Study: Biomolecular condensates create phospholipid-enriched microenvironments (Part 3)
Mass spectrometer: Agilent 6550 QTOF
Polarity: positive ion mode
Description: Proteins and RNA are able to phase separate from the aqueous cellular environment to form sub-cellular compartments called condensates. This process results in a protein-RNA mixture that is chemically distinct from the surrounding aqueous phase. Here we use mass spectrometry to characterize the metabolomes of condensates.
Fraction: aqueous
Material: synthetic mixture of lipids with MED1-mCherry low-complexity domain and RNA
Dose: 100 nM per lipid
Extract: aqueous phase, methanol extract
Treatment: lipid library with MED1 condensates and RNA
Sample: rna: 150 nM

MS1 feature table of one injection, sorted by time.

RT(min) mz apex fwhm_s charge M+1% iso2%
26.48 281.244 9.8e3 8 - - -
26.48 232.150 9.6e3 8 - - -
26.48 133.045 9.3e3 8 - - -
26.48 137.091 8.5e3 8 - - -
26.48 331.183 8.1e3 8 - - -
26.50 255.153 2.2e4 8 - - -
26.50 153.086 1.9e4 8 - - -
26.50 259.194 1.8e4 9 - - -
26.50 211.093 1.8e4 8 - - -
26.50 132.061 1.7e4 8 - - -
26.50 236.092 1.6e4 8 - - -
26.50 227.124 1.4e4 8 - - -
26.50 358.219 1.4e4 8 - - -
26.50 185.149 1.3e4 8 - - -
26.50 179.138 1.1e4 8 - - -
26.50 281.205 1.0e4 8 - - -
26.50 386.250 1.0e4 8 - - -
26.50 207.133 1.0e4 8 - - -
26.50 233.111 9.1e3 8 - - -
26.51 269.175 3.9e4 68 - - -
26.51 281.176 1.5e4 68 - - -
26.51 358.224 1.5e4 68 - - -
26.51 217.122 1.3e4 68 - - -
26.51 250.113 1.2e4 68 - - -
26.51 97.065 9.6e3 25 - - -
26.51 342.199 9.6e3 16 - - -
26.51 191.143 9.3e3 9 - - -
26.53 163.040 3.5e4 68 - - -
26.53 255.159 2.3e4 68 - - -
26.53 233.155 1.1e4 36 - - -
26.53 229.175 1.0e4 10 - - -
26.53 303.269 9.3e3 45 - - -
26.56 107.050 3.4e4 68 - - -
26.56 347.184 2.8e4 68 - - -
26.56 255.233 2.3e4 68 - - -
26.56 195.139 1.9e4 68 - - -
26.56 111.081 1.2e4 45 - - -
26.56 143.107 9.8e3 10 - - -
26.56 205.119 8.9e3 16 - - -
26.58 316.084 3.3e4 68 - - -
26.58 291.267 2.5e4 68 - - -
26.58 344.115 2.3e4 68 - - -
26.58 191.107 2.3e4 68 - - -
26.58 199.097 1.1e4 43 - - -
26.58 217.159 9.6e3 32 - - -
26.59 275.166 1.3e4 68 - - -
26.61 201.113 1.4e4 68 - - -
26.61 195.175 1.4e4 68 - - -
26.61 223.098 1.0e4 11 - - -
26.61 190.108 9.7e3 44 - - -
26.61 278.264 9.1e3 45 - - -
26.63 211.170 1.2e4 68 - - -
26.63 279.230 1.2e4 68 - - -
26.63 261.186 1.1e4 54 - - -
26.63 169.123 8.9e3 8 - - -
26.64 327.208 3.5e4 66 - - -
26.64 328.213 3.1e4 68 - - -
26.64 239.128 2.5e4 49 - - -
26.64 265.215 1.4e4 68 - - -
26.64 251.129 1.2e4 68 - - -
26.64 121.064 1.2e4 34 - - -
26.64 281.211 1.1e4 44 - - -
26.64 281.249 1.1e4 68 - - -
26.64 177.057 1.0e4 13 - - -
26.64 181.086 9.3e3 34 - - -
26.64 274.203 9.0e3 11 - - -
26.66 155.071 3.3e4 68 - - -
26.66 123.045 1.9e4 68 - - -
26.66 223.125 1.6e4 26 - - -
26.66 291.230 1.4e4 14 - - -
26.66 256.192 1.4e4 68 - - -
26.66 270.176 1.2e4 68 - - -
26.66 97.066 8.4e3 7 - - -
26.68 210.194 2.4e4 68 - - -
26.68 289.249 1.6e4 68 - - -
26.68 247.227 1.5e4 68 - - -
26.68 233.191 1.5e4 68 - - -
26.71 205.087 2.5e4 68 - - -
26.71 127.076 1.8e4 68 - - -
26.71 240.168 1.4e4 68 - - -
26.71 133.051 1.1e4 66 - - -
26.71 250.189 8.7e3 18 - - -
26.73 259.195 1.7e4 8 - - -
26.76 282.280 2.6e4 68 - - -
26.76 242.176 1.4e4 68 - - -
26.76 266.184 1.3e4 68 - - -
26.76 269.208 1.1e4 44 - - -
26.76 253.247 1.0e4 45 - - -
26.76 327.079 9.4e3 50 - - -
26.76 105.034 7.9e3 16 - - -
26.78 285.171 3.0e4 68 - - -
26.78 227.160 2.9e4 68 - - -
26.78 247.206 1.4e4 68 - - -
26.78 163.112 1.2e4 68 - - -
26.78 241.146 1.0e4 63 - - -
26.78 170.090 1.0e4 6 - - -
26.78 121.051 9.5e3 11 - - -
26.79 195.103 3.4e4 68 - - -
26.79 323.136 3.2e4 68 - - -
26.79 306.131 2.3e4 68 - - -
26.79 303.201 2.0e4 68 - - -
26.79 99.045 1.3e4 45 - - -
26.79 181.160 1.3e4 68 - - -
26.79 249.147 1.1e4 28 - - -
26.79 197.119 9.9e3 5 - - -
26.79 239.234 9.3e3 32 - - -
26.79 207.139 9.1e3 6 - - -
26.81 331.101 2.7e4 68 - - -
26.81 282.245 1.4e4 68 - - -
26.81 179.144 1.2e4 66 - - -
26.81 233.116 9.4e3 21 - - -
26.81 241.179 8.2e3 5 - - -
26.82 229.180 1.1e4 21 - - -
26.82 210.157 9.4e3 15 - - -
26.91 179.107 1.4e4 68 - - -
26.93 141.092 3.9e4 68 - - -
26.93 203.141 2.6e4 43 - - -
26.93 243.168 9.3e3 9 - - -
26.94 339.220 1.0e4 10 - - -
26.94 197.119 9.2e3 5 - - -
26.96 163.076 2.5e4 68 - - -
26.96 205.160 2.3e4 68 - - -
26.96 171.103 1.9e4 68 - - -
26.96 215.164 1.0e4 28 - - -
26.96 229.180 9.8e3 19 - - -
26.99 236.098 1.8e4 68 - - -
26.99 109.102 1.7e4 68 - - -
27.01 174.077 3.9e4 68 - - -
27.01 261.109 3.3e4 68 - - -
27.01 173.089 1.3e4 68 - - -
27.01 275.238 1.3e4 20 - - -
27.01 102.092 1.1e4 68 - - -
27.06 284.207 9.8e3 13 - - -
27.07 199.170 2.0e4 68 - - -
27.07 228.233 1.2e4 68 - - -
27.07 232.156 1.1e4 68 - - -
27.07 99.045 1.0e4 18 - - -
27.07 253.247 9.1e3 19 - - -
27.09 187.073 2.0e4 68 - - -
27.09 247.095 1.3e4 66 - - -
27.09 275.257 1.1e4 20 - - -
27.09 281.210 1.0e4 19 - - -
27.09 190.108 9.9e3 18 - - -
27.09 233.116 9.5e3 11 - - -
27.12 189.089 2.6e4 68 - - -
27.12 279.269 1.7e4 68 - - -
27.12 283.267 1.4e4 18 - - -
27.12 121.064 1.2e4 29 - - -
27.14 177.089 4.1e4 68 - - -
27.14 239.128 2.3e4 10 - - -
27.14 132.066 1.9e4 68 - - -
27.14 223.098 1.1e4 11 - - -
27.14 270.144 9.2e3 9 - - -
27.16 249.179 3.8e4 14 - - -
27.16 163.033 3.5e4 14 - - -
27.16 219.167 3.3e4 14 - - -
27.16 205.080 2.4e4 14 - - -
27.16 191.100 2.3e4 14 - - -
27.16 183.095 2.2e4 14 - - -
27.16 195.131 1.8e4 14 - - -
27.16 210.115 1.6e4 14 - - -
27.16 331.049 1.5e4 14 - - -
27.16 273.214 1.5e4 14 - - -
27.16 314.090 1.3e4 14 - - -
27.16 99.038 1.0e4 14 - - -
27.16 229.174 9.8e3 11 - - -
27.17 295.104 4.3e4 68 - - -
27.17 210.122 1.7e4 68 - - -
27.17 197.119 1.0e4 11 - - -
27.17 327.079 9.1e3 9 - - -
27.19 143.081 1.1e4 68 - - -
27.19 205.122 9.4e3 11 - - -
27.21 249.215 3.6e4 14 - - -
27.21 370.252 3.5e4 14 - - -
27.21 323.129 3.3e4 14 - - -
27.21 224.122 3.1e4 14 - - -
27.21 241.210 2.5e4 14 - - -
27.21 333.161 2.3e4 14 - - -
27.21 306.124 2.3e4 14 - - -
27.21 282.273 2.3e4 14 - - -
27.21 303.194 1.7e4 14 - - -
27.21 211.092 1.5e4 14 - - -
27.21 261.236 1.4e4 14 - - -
27.21 282.238 1.4e4 14 - - -
27.21 280.157 1.3e4 14 - - -
27.21 340.209 1.3e4 14 - - -
27.21 247.199 1.3e4 14 - - -
27.21 163.105 1.2e4 14 - - -
27.21 211.162 1.2e4 14 - - -
27.21 167.100 1.2e4 14 - - -
27.21 109.059 1.2e4 14 - - -
27.21 198.151 1.1e4 14 - - -
27.21 195.168 1.1e4 14 - - -
27.21 121.045 1.1e4 14 - - -
27.21 211.198 9.9e3 14 - - -
27.21 197.112 9.6e3 14 - - -
27.21 233.147 9.4e3 14 - - -
27.22 95.086 2.0e4 68 - - -
27.22 223.127 1.5e4 11 - - -
27.25 261.102 3.1e4 14 - - -
27.25 328.206 3.0e4 14 - - -
27.25 313.187 2.7e4 14 - - -
27.25 285.164 2.6e4 14 - - -
27.25 227.194 2.6e4 14 - - -
27.25 347.177 2.3e4 14 - - -
27.25 197.075 2.0e4 14 - - -
27.25 95.080 2.0e4 14 - - -
27.25 127.069 1.9e4 14 - - -
27.25 236.090 1.8e4 14 - - -
27.25 171.095 1.8e4 14 - - -
27.25 155.100 1.6e4 14 - - -
27.25 193.116 1.6e4 14 - - -
27.25 109.095 1.5e4 14 - - -
27.25 253.171 1.4e4 14 - - -
27.25 123.074 1.4e4 14 - - -
27.25 270.169 1.1e4 14 - - -
27.25 181.153 1.1e4 14 - - -
27.25 111.075 1.1e4 13 - - -
27.25 250.107 1.0e4 11 - - -
27.25 241.139 1.0e4 14 - - -
27.25 121.058 9.8e3 11 - - -
27.25 313.140 9.8e3 11 - - -
27.25 386.249 9.7e3 14 - - -
27.25 122.091 9.7e3 11 - - -
27.25 190.101 9.4e3 11 - - -
27.25 339.218 9.2e3 13 - - -
27.25 233.109 9.2e3 8 - - -
27.27 279.186 4.2e4 14 - - -
27.27 215.122 3.9e4 14 - - -
27.27 335.227 3.6e4 14 - - -
27.27 265.247 3.5e4 14 - - -
27.27 296.210 3.3e4 14 - - -
27.27 204.108 3.3e4 14 - - -
27.27 338.227 2.5e4 14 - - -
27.27 342.221 2.4e4 14 - - -
27.27 323.179 2.4e4 14 - - -
27.27 331.095 2.3e4 14 - - -
27.27 291.260 2.2e4 14 - - -
27.27 344.109 1.9e4 14 - - -
27.27 199.163 1.8e4 14 - - -
27.27 259.190 1.6e4 8 - - -
27.27 287.230 1.5e4 14 - - -
27.27 173.082 1.4e4 14 - - -
27.27 227.122 1.3e4 14 - - -
27.27 261.215 1.3e4 14 - - -
27.27 185.147 1.2e4 14 - - -
27.27 292.192 1.2e4 14 - - -
27.27 275.249 1.2e4 15 - - -
27.27 229.081 1.2e4 14 - - -
27.27 143.074 1.1e4 14 - - -
27.27 267.225 1.1e4 14 - - -
27.27 249.139 1.1e4 14 - - -
27.27 281.204 9.1e3 14 - - -
27.29 174.070 3.8e4 14 - - -
27.29 346.004 3.5e4 14 - - -
27.29 195.096 3.1e4 14 - - -
27.29 322.232 2.7e4 14 - - -
27.29 189.082 2.6e4 14 - - -
27.29 213.142 2.3e4 14 - - -
27.29 299.156 2.3e4 14 - - -
27.29 163.069 2.2e4 14 - - -
27.29 420.327 2.0e4 14 - - -
27.29 171.132 1.9e4 14 - - -
27.29 207.168 1.7e4 14 - - -
27.29 279.262 1.6e4 14 - - -
27.29 181.116 1.5e4 14 - - -
27.29 265.208 1.4e4 14 - - -
27.29 201.081 1.3e4 14 - - -
27.29 256.184 1.3e4 14 - - -
27.29 281.169 1.3e4 14 - - -
27.29 247.087 1.3e4 14 - - -
27.29 211.125 1.2e4 14 - - -
27.29 264.237 1.1e4 14 - - -
27.29 371.253 1.1e4 14 - - -
27.29 449.289 1.1e4 94 - - -
27.29 247.162 9.7e3 14 - - -
27.32 269.168 3.8e4 14 - - -
27.32 141.085 3.7e4 14 - - -
27.32 138.085 2.5e4 14 - - -
27.32 181.043 2.4e4 14 - - -
27.32 267.188 2.0e4 14 - - -
27.32 219.097 1.8e4 8 - - -
27.32 233.184 1.4e4 14 - - -
27.32 239.192 1.3e4 14 - - -
27.32 384.253 1.3e4 14 - - -
27.32 251.121 1.1e4 14 - - -
27.36 195.103 3.4e4 37 - - -
27.36 283.203 3.1e4 37 - - -
27.36 255.159 2.2e4 37 - - -
27.36 267.195 2.0e4 37 - - -
27.36 291.230 1.4e4 12 - - -
27.36 283.267 1.2e4 7 - - -
27.37 267.160 4.3e4 37 - - -
27.37 296.217 3.3e4 37 - - -
27.37 227.160 2.9e4 37 - - -
27.37 46.065 2.0e4 37 - - -
27.37 270.207 1.6e4 37 - - -
27.37 228.233 1.3e4 37 - - -
27.37 249.147 1.2e4 37 - - -
27.37 102.092 1.2e4 37 - - -
27.37 270.176 1.2e4 37 - - -
27.39 369.240 4.0e4 37 - - -
27.39 249.186 3.9e4 37 - - -
27.39 265.254 3.5e4 37 - - -
27.39 213.149 2.4e4 37 - - -
27.39 282.280 2.4e4 37 - - -
27.39 205.087 2.3e4 37 - - -
27.39 347.184 2.2e4 37 - - -
27.39 95.086 2.1e4 37 - - -
27.39 279.269 1.5e4 37 - - -
27.39 358.224 1.5e4 37 - - -
27.39 331.055 1.4e4 37 - - -
27.39 266.184 1.3e4 37 - - -
27.39 198.158 1.3e4 37 - - -
27.39 217.122 1.2e4 37 - - -
27.39 269.208 1.0e4 6 - - -
27.42 346.011 3.9e4 37 - - -
27.42 155.071 3.3e4 37 - - -
27.42 204.115 3.3e4 37 - - -
27.42 259.197 1.7e4 17 - - -
27.42 210.122 1.7e4 37 - - -
27.42 155.107 1.6e4 37 - - -
27.42 242.176 1.4e4 37 - - -
27.42 275.238 1.2e4 12 - - -
27.42 365.168 1.1e4 17 - - -
27.42 211.206 1.0e4 16 - - -
27.44 283.262 1.2e4 11 - - -
27.47 162.100 3.4e4 37 - - -
27.47 331.102 2.3e4 37 - - -
27.47 132.067 2.0e4 37 - - -
27.47 214.091 1.7e4 37 - - -
27.47 133.051 1.0e4 17 - - -
27.49 279.193 4.3e4 37 - - -
27.49 220.143 2.5e4 37 - - -
27.49 171.103 1.8e4 37 - - -
27.49 123.045 1.7e4 37 - - -
27.49 213.113 1.6e4 37 - - -
27.49 273.221 1.3e4 37 - - -
27.50 189.089 2.7e4 37 - - -
27.50 333.168 2.1e4 37 - - -
27.50 213.186 2.1e4 37 - - -
27.50 310.126 1.9e4 37 - - -
27.50 219.104 1.9e4 13 - - -
27.50 280.164 1.4e4 37 - - -
27.52 177.089 4.1e4 37 - - -
27.52 344.116 2.1e4 37 - - -
27.52 185.155 1.3e4 37 - - -
27.52 314.097 1.2e4 37 - - -
27.52 163.112 1.2e4 37 - - -
27.52 267.232 1.0e4 26 - - -
27.54 163.040 3.4e4 37 - - -
27.54 258.177 1.4e4 37 - - -
27.54 201.113 1.4e4 37 - - -
27.54 99.045 1.3e4 33 - - -
27.54 233.155 8.8e3 6 - - -
27.57 328.213 3.1e4 37 - - -
27.57 250.113 1.2e4 37 - - -
27.57 137.096 9.9e3 6 - - -
27.59 171.139 1.9e4 37 - - -
27.59 247.094 1.4e4 37 - - -
27.59 253.178 1.3e4 37 - - -
27.59 167.107 1.3e4 26 - - -
27.59 254.148 1.2e4 37 - - -
27.59 279.230 1.1e4 27 - - -
27.59 353.236 9.1e3 11 - - -
27.62 205.160 2.3e4 37 - - -
27.65 316.084 3.1e4 37 - - -
27.65 137.060 2.8e4 37 - - -
27.65 306.131 2.5e4 37 - - -
27.65 236.098 1.9e4 37 - - -
27.65 193.123 1.6e4 37 - - -
27.65 253.216 1.2e4 37 - - -
27.65 223.098 8.9e3 14 - - -
27.67 291.267 2.3e4 37 - - -
27.67 153.092 1.9e4 37 - - -
27.67 449.291 1.0e4 16 - - -
27.67 211.205 1.0e4 7 - - -
27.69 342.227 2.4e4 37 - - -
27.69 261.222 1.2e4 37 - - -
27.69 211.170 1.2e4 37 - - -
27.69 270.144 1.1e4 18 - - -
27.69 143.107 1.0e4 11 - - -
27.69 339.224 1.0e4 28 - - -
27.69 233.156 9.7e3 12 - - -
27.70 141.092 3.7e4 37 - - -
27.70 227.202 2.7e4 37 - - -
27.70 341.198 2.3e4 37 - - -
27.70 255.233 2.1e4 37 - - -
27.70 187.097 2.0e4 37 - - -
27.70 127.076 1.8e4 37 - - -
27.70 289.250 1.6e4 37 - - -
27.70 223.126 1.6e4 21 - - -
27.70 191.144 1.1e4 5 - - -
27.72 219.174 3.2e4 37 - - -
27.72 269.248 1.8e4 37 - - -
27.72 227.130 1.4e4 33 - - -
27.72 282.245 1.3e4 37 - - -
27.73 261.109 3.2e4 37 - - -
27.73 420.333 1.9e4 37 - - -
27.73 207.175 1.9e4 37 - - -
